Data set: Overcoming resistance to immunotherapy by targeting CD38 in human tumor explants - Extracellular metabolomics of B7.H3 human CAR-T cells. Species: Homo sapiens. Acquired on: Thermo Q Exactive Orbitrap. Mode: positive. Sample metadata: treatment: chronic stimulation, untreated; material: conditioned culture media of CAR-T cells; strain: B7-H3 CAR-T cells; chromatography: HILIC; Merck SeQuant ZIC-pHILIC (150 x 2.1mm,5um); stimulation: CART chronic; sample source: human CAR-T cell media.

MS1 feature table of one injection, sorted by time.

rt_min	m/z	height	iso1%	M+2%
1.86	357.205	5.2e5	-	-
1.86	330.264	4.6e5	-	-
1.86	280.136	4.5e5	-	-
1.86	341.211	4.5e5	-	-
1.86	101.060	4.4e5	-	-
1.86	290.171	4.0e5	-	-
1.86	249.185	4.0e5	-	-
1.86	379.212	3.9e5	-	-
1.86	251.200	3.8e5	-	-
1.86	299.200	3.8e5	-	-
1.86	345.275	3.8e5	-	-
1.86	339.253	3.8e5	-	-
1.86	299.258	3.7e5	-	-
1.86	423.275	3.7e5	-	-
1.86	195.138	3.6e5	-	-
1.86	288.253	3.5e5	-	-
1.86	383.095	3.3e5	-	-
1.86	370.259	3.0e5	-	-
1.86	277.180	2.8e5	-	-
1.88	239.128	1.2e6	-	-
1.88	191.164	5.8e5	-	-
1.88	147.040	4.8e5	-	-
1.88	235.154	4.3e5	-	-
1.88	401.262	3.5e5	-	-
1.88	214.180	3.4e5	-	-
1.88	265.180	3.3e5	-	-
1.88	209.154	3.1e5	-	-
1.88	279.180	3.0e5	-	-
1.90	192.138	2.2e6	-	-
1.90	353.230	1.3e6	-	-
1.90	295.227	1.3e6	-	-
1.90	269.211	8.9e5	-	-
1.90	379.248	6.7e5	-	-
1.90	326.254	6.3e5	-	-
1.90	390.071	5.1e5	-	-
1.90	285.206	5.0e5	-	-
1.90	375.216	4.9e5	-	-
1.90	309.204	4.6e5	-	-
1.90	167.107	4.2e5	-	-
1.90	281.174	3.4e5	-	-
1.90	123.117	3.2e5	-	-
1.90	784.490	2.9e5	-	-
1.90	181.122	2.9e5	-	-
1.90	225.149	2.8e5	-	-
1.92	309.227	2.1e6	-	-
1.92	652.412	1.7e6	-	-
1.92	331.248	1.5e6	-	-
1.92	349.122	1.2e6	-	-
1.92	313.237	1.0e6	-	-
1.92	606.345	1.0e6	-	-
1.92	696.438	9.1e5	-	-
1.92	113.060	6.7e5	-	-
1.92	86.097	6.2e5	-	-
1.92	317.211	5.7e5	-	-
1.92	255.159	4.8e5	-	-
1.92	217.108	4.0e5	-	-
1.92	307.188	3.9e5	-	-
1.92	522.357	3.8e5	-	-
1.93	142.032	2.6e6	-	-
1.93	517.331	1.9e6	-	-
1.93	740.465	6.7e5	-	-
1.95	251.185	3.1e6	-	-
1.95	464.283	1.5e6	-	-
1.95	500.305	1.2e6	-	-
1.95	496.341	8.2e5	-	-
1.97	608.386	3.0e6	-	-
1.97	335.139	2.7e6	-	-
1.97	210.149	2.4e6	-	-
1.97	505.212	2.1e6	-	-
1.97	393.159	1.6e6	-	-
1.97	160.020	1.5e6	-	-
1.97	100.021	1.2e6	-	-
1.97	160.063	1.1e6	-	-
1.97	291.116	7.3e5	-	-
1.99	161.040	3.2e6	-	-
1.99	564.359	2.7e6	29	-
1.99	217.064	2.0e6	-	-
1.99	313.098	1.5e6	-	-
1.99	130.065	9.1e5	-	-
2.01	198.053	3.1e6	-	-
2.01	83.775	2.1e6	-	-
2.01	120.081	1.5e6	-	-
2.01	510.170	1.5e6	-	-
2.01	76.909	1.4e6	-	-
2.01	87.026	1.1e6	-	-
2.01	182.025	9.3e5	-	-
2.01	381.168	7.4e5	-	-
2.03	76.797	1.4e6	-	-
2.03	230.248	1.2e6	-	-
2.03	375.098	1.2e6	-	-
2.03	521.337	1.1e6	-	-
2.03	115.037	1.1e6	-	-
2.03	70.065	6.3e5	-	-
2.05	687.234	1.5e6	-	-
2.05	713.168	1.0e6	-	-
2.07	91.052	2.7e6	-	-
2.07	160.098	1.8e6	-	-
2.07	354.138	1.6e6	-	-
2.07	176.060	1.4e6	-	-
2.07	439.173	9.4e5	-	-
